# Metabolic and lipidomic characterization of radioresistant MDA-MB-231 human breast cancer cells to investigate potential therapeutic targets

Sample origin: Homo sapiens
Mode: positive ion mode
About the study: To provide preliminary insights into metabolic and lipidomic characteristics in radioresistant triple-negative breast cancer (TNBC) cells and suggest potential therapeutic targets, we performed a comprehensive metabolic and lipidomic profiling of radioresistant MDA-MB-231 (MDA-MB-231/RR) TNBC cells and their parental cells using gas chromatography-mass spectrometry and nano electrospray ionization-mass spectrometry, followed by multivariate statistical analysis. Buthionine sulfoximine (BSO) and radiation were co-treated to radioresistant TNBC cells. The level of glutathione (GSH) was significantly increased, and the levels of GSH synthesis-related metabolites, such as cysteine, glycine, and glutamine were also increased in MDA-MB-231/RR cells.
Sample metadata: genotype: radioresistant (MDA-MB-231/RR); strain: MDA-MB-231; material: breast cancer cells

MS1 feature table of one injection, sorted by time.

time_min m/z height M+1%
0.87 532.2 4.0e4 -
0.87 590.9 2.6e4 -
0.87 831.9 2.3e4 -
0.87 825.8 2.3e4 -
0.87 1041.9 2.2e4 -
0.87 1168.3 2.2e4 -
0.87 768.7 2.4e4 -
0.87 607.6 2.4e4 -
0.87 642.1 2.2e4 -
0.87 531.8 2.8e4 -
0.87 810.6 2.5e4 -
0.87 642.7 2.1e4 -
0.87 1020.2 2.0e4 -
0.87 627.9 2.0e4 -
0.87 758.3 3.3e4 -
0.87 614.9 3.1e4 -
0.87 734.7 2.7e4 -
0.87 626.4 2.5e4 -
0.87 533.3 2.0e4 -
0.88 895.4 3.6e4 -
0.88 606.4 2.8e4 -
0.88 599.0 2.3e4 60
0.88 813.6 2.2e4 -
0.88 684.2 2.0e4 -
0.88 593.9 3.5e4 -
0.88 797.8 2.8e4 -
0.88 584.6 2.2e4 -
0.88 565.2 2.2e4 48
0.88 504.6 2.0e4 -
0.88 793.5 2.0e4 -
0.88 746.5 3.4e4 -
0.88 623.5 2.3e4 -
0.88 591.0 2.3e4 -
0.88 1008.5 2.3e4 -
0.88 783.0 2.1e4 -
0.88 613.5 2.1e4 -
0.88 758.7 4.3e4 -
0.88 1009.6 3.3e4 -
0.88 586.1 3.0e4 -
0.88 623.5 2.8e4 -
0.88 627.3 2.6e4 -
0.88 778.2 2.5e4 -
0.88 820.9 2.5e4 72
0.88 824.1 2.3e4 -
0.88 590.4 2.1e4 -
0.88 719.8 2.0e4 -
0.88 816.1 2.5e4 -
0.88 777.3 2.0e4 -
0.88 744.4 2.0e4 -
0.89 626.9 3.8e4 -
0.89 640.5 3.0e4 -
0.89 985.6 2.9e4 -
0.89 841.2 2.7e4 -
0.89 809.9 2.0e4 -
0.89 1014.4 3.3e4 -
0.89 797.2 3.2e4 -
0.89 782.6 2.9e4 -
0.89 687.2 2.4e4 -
0.89 784.0 2.2e4 -
0.89 784.7 4.1e4 -
0.89 895.5 3.6e4 -
0.89 985.3 3.6e4 -
0.89 790.3 2.6e4 -
0.89 1038.6 2.2e4 -
0.89 735.2 2.2e4 -
0.89 616.1 2.0e4 -
0.89 799.9 4.2e4 -
0.89 805.6 3.9e4 -
0.89 610.5 3.8e4 -
0.89 733.5 3.0e4 -
0.89 532.5 2.9e4 -
0.89 706.5 2.6e4 -
0.89 814.2 2.0e4 -
0.89 821.4 2.9e4 -
0.89 685.2 2.7e4 -
0.89 1043.4 2.7e4 -
0.89 639.8 2.1e4 -
0.90 1036.7 3.5e4 -
0.90 718.4 2.6e4 -
0.90 686.2 2.5e4 -
0.90 615.2 2.5e4 -
0.90 612.6 2.3e4 -
0.90 809.2 2.0e4 -
0.90 592.7 4.3e4 -
0.90 684.1 3.2e4 -
0.90 813.3 2.3e4 -
0.90 534.4 2.0e4 -
0.90 784.4 2.7e4 -
0.90 593.7 2.7e4 -
0.90 625.4 2.5e4 -
0.90 831.7 2.3e4 -
0.90 1038.1 2.2e4 93
0.90 577.6 3.6e4 -
0.90 776.3 3.2e4 -
0.90 564.3 2.8e4 -
0.90 808.7 2.5e4 -
0.90 746.2 2.5e4 -
0.90 835.5 2.3e4 -
0.90 813.8 2.3e4 -
0.90 623.1 2.3e4 -
0.90 823.4 2.3e4 -
0.90 621.4 2.2e4 -
0.90 578.3 3.0e4 -
0.90 1035.9 2.7e4 -
0.90 564.2 2.7e4 -
0.90 508.7 2.6e4 -
0.90 835.1 2.2e4 -
0.90 733.1 2.1e4 -
0.91 532.1 4.3e4 -
0.91 624.3 3.3e4 -
0.91 596.0 3.0e4 -
0.91 480.6 2.3e4 -
0.91 706.9 2.1e4 -
0.91 792.5 2.0e4 -
0.91 611.2 3.9e4 -
0.91 608.2 3.8e4 -
0.91 820.7 3.6e4 44
0.91 522.5 2.8e4 -
0.91 896.7 2.7e4 48
0.91 633.0 2.5e4 60
0.91 627.9 2.4e4 -
0.91 641.7 2.3e4 -
0.91 1041.3 2.1e4 -
0.91 747.6 2.1e4 -
0.91 793.1 2.1e4 -
0.91 686.4 2.1e4 -
0.91 817.9 3.8e4 -
0.91 734.6 3.4e4 -
0.91 799.2 3.3e4 -
0.91 1035.0 3.3e4 -
0.91 822.9 2.8e4 72
0.91 775.9 2.1e4 -
0.91 628.8 2.0e4 -
0.91 794.4 2.5e4 -
0.91 623.8 2.1e4 -
0.91 719.3 2.0e4 -
0.92 563.4 3.5e4 -
0.92 626.9 3.3e4 -
0.92 584.6 2.8e4 -
0.92 643.5 2.6e4 -
0.92 626.0 2.3e4 -
0.92 671.1 2.2e4 -
0.92 824.3 2.0e4 -
0.92 628.4 2.0e4 -
0.92 622.7 2.9e4 -
0.92 796.4 2.8e4 -
0.92 703.6 2.7e4 -
0.92 639.1 2.3e4 -
0.92 829.0 2.0e4 80
0.92 909.8 2.0e4 -
0.92 746.5 2.8e4 -
0.92 897.2 2.2e4 -
0.92 843.1 2.1e4 86
0.92 648.9 2.1e4 -
0.92 638.4 2.1e4 -
0.92 759.7 3.4e4 -
0.92 815.8 2.8e4 -
0.92 986.5 2.6e4 52
0.92 531.8 2.4e4 -
0.92 590.6 2.4e4 -
0.92 830.7 2.3e4 -
0.92 704.7 2.3e4 -
0.92 795.4 2.2e4 -
0.92 1014.9 2.1e4 -
0.92 590.3 2.0e4 -
0.92 763.2 2.0e4 -
0.92 1036.2 3.2e4 -
0.92 590.9 3.2e4 -
0.92 805.8 2.5e4 -
0.92 822.4 2.4e4 -
0.92 721.1 2.0e4 -
0.92 565.1 2.0e4 -
0.93 785.6 3.3e4 -
0.93 576.1 2.8e4 -
0.93 820.8 2.7e4 -
0.93 685.3 2.4e4 -
0.93 775.5 2.2e4 -
0.93 768.4 2.3e4 -
0.93 537.2 2.2e4 -
0.93 750.5 2.1e4 -
0.93 706.4 2.0e4 -
0.93 704.5 3.2e4 -
0.93 797.8 2.8e4 -
0.93 792.4 2.8e4 -
0.93 798.6 2.4e4 -
0.93 828.6 2.3e4 -
0.93 735.6 2.2e4 -
0.93 730.5 2.1e4 -
0.93 734.9 2.0e4 -
0.93 576.9 3.7e4 -
0.93 624.8 3.4e4 -
0.93 792.2 2.7e4 -
0.93 824.1 2.2e4 -
0.93 828.1 2.0e4 -
0.93 742.3 2.0e4 -
0.94 762.6 3.5e4 -
0.94 762.3 3.5e4 -
0.94 608.0 3.2e4 -
0.94 564.7 3.1e4 -
0.94 612.2 2.9e4 -
